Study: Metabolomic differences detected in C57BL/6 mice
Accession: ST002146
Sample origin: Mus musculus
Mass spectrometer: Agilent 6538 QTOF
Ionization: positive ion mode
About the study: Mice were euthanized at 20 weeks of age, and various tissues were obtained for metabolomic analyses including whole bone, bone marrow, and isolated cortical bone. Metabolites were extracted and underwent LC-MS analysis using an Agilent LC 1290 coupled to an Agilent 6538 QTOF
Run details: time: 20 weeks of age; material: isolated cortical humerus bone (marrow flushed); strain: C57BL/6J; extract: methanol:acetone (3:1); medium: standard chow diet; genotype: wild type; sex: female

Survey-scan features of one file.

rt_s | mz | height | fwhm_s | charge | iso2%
1419 | 1143.753 | 1.1e3 | 18 | - | -
1419 | 955.755 | 1.1e3 | 18 | - | -
1421 | 447.894 | 3.3e3 | 31 | - | -
1421 | 1074.742 | 3.1e3 | 91 | - | -
1421 | 718.845 | 2.0e3 | 12 | - | -
1421 | 1033.765 | 1.9e3 | 75 | - | -
1421 | 799.824 | 1.5e3 | 25 | - | -
1421 | 774.872 | 1.5e3 | 23 | - | -
1421 | 834.824 | 1.3e3 | 14 | - | -
1421 | 1320.682 | 1.2e3 | 12 | - | -
1421 | 862.796 | 1.1e3 | 15 | - | -
1421 | 1038.780 | 1.1e3 | 11 | - | -
1422 | 948.803 | 5.2e3 | 74 | - | -
1422 | 762.809 | 4.1e3 | 74 | - | -
1422 | 1016.789 | 4.0e3 | 67 | - | -
1422 | 1101.754 | 2.0e3 | 42 | - | -
1422 | 1194.748 | 1.7e3 | 83 | - | -
1422 | 814.864 | 1.7e3 | 106 | - | -
1422 | 1212.750 | 1.5e3 | 49 | - | -
1422 | 303.135 | 1.5e3 | 27 | - | -
1422 | 568.886 | 1.4e3 | 69 | - | -
1422 | 1228.691 | 1.3e3 | 23 | - | -
1422 | 982.784 | 1.2e3 | 20 | - | -
1422 | 1208.757 | 1.1e3 | 18 | - | -
1424 | 1382.720 | 3.5e3 | 57 | - | -
1424 | 966.771 | 2.8e3 | 87 | - | -
1424 | 1126.759 | 2.2e3 | 84 | - | -
1424 | 159.965 | 2.1e3 | 45 | - | -
1424 | 1440.673 | 1.9e3 | 41 | - | -
1424 | 976.805 | 1.7e3 | 93 | - | -
1424 | 935.798 | 1.7e3 | 49 | - | -
1424 | 901.798 | 1.6e3 | 41 | - | -
1424 | 736.840 | 1.6e3 | 16 | - | -
1424 | 355.279 | 1.5e3 | 10 | - | -
1424 | 1356.720 | 1.5e3 | 68 | - | -
1424 | 1315.735 | 1.3e3 | 46 | - | -
1424 | 745.845 | 1.3e3 | 46 | - | -
1424 | 600.843 | 1.2e3 | 8 | - | -
1424 | 978.829 | 1.2e3 | 14 | - | -
1425 | 880.816 | 5.2e3 | 82 | - | -
1425 | 162.996 | 4.0e3 | 19 | - | -
1425 | 499.894 | 2.7e3 | 69 | - | -
1425 | 1076.775 | 2.4e3 | 52 | - | -
1425 | 804.838 | 2.3e3 | 12 | - | -
1425 | 149.110 | 2.1e3 | 19 | - | -
1425 | 1238.717 | 1.7e3 | 91 | - | -
1425 | 610.910 | 1.7e3 | 23 | - | -
1425 | 1169.736 | 1.7e3 | 46 | - | -
1425 | 609.879 | 1.6e3 | 15 | - | -
1425 | 1071.765 | 1.4e3 | 25 | - | -
1425 | 1280.733 | 1.4e3 | 48 | - | -
1425 | 1024.763 | 1.4e3 | 20 | 1 | -
1425 | 1105.756 | 1.4e3 | 25 | - | -
1425 | 1373.703 | 1.3e3 | 49 | - | -
1425 | 1140.781 | 1.2e3 | 56 | - | -
1425 | 399.305 | 1.1e3 | 16 | - | -
1426 | 694.824 | 4.4e3 | 90 | - | -
1426 | 1236.718 | 4.2e3 | 79 | - | -
1426 | 703.855 | 3.8e3 | 52 | - | -
1426 | 1152.762 | 2.8e3 | 69 | - | -
1426 | 940.807 | 2.4e3 | 60 | - | -
1426 | 530.855 | 2.3e3 | 18 | - | -
1426 | 882.851 | 1.9e3 | 74 | - | -
1426 | 913.778 | 1.8e3 | 44 | - | -
1426 | 949.811 | 1.5e3 | 69 | - | -
1426 | 1346.689 | 1.4e3 | 86 | - | -
1426 | 486.371 | 1.1e3 | 22 | - | -
1426 | 1294.683 | 1.1e3 | 33 | - | -
1428 | 139.104 | 6.5e3 | 48 | - | -
1428 | 1246.746 | 6.3e3 | 60 | 1 | -
1428 | 1314.731 | 4.2e3 | 60 | - | -
1428 | 1304.704 | 3.0e3 | 76 | 1 | -
1428 | 1034.758 | 2.9e3 | 83 | - | -
1428 | 354.892 | 2.6e3 | 15 | - | -
1428 | 1179.763 | 1.9e3 | 75 | - | -
1428 | 462.862 | 1.6e3 | 20 | - | -
1428 | 324.322 | 1.5e3 | 22 | - | -
1428 | 1018.823 | 1.4e3 | 72 | - | -
1428 | 406.944 | 1.4e3 | 68 | - | -
1428 | 1143.733 | 1.3e3 | 37 | - | -
1428 | 1003.792 | 1.2e3 | 15 | 2 | -
1428 | 1222.774 | 1.2e3 | 26 | - | -
1428 | 638.894 | 1.2e3 | 15 | - | -
1428 | 1060.784 | 1.1e3 | 25 | - | -
1428 | 1241.738 | 1.1e3 | 14 | - | -
1429 | 812.830 | 5.2e3 | 83 | - | -
1429 | 1168.732 | 4.5e3 | 90 | - | -
1429 | 839.832 | 3.7e3 | 64 | - | -
1429 | 1084.776 | 3.3e3 | 53 | - | -
1429 | 922.799 | 3.2e3 | 98 | - | -
1429 | 956.742 | 1.9e3 | 19 | - | -
1429 | 542.919 | 1.8e3 | 93 | - | -
1429 | 1288.734 | 1.7e3 | 69 | - | -
1429 | 772.850 | 1.6e3 | 23 | - | -
1429 | 432.911 | 1.6e3 | 83 | - | -
1429 | 867.802 | 1.4e3 | 20 | - | -
1429 | 939.782 | 1.3e3 | 25 | - | -
1429 | 893.815 | 1.2e3 | 23 | - | -
1429 | 1086.803 | 1.2e3 | 20 | - | -
1429 | 970.801 | 1.1e3 | 14 | - | -
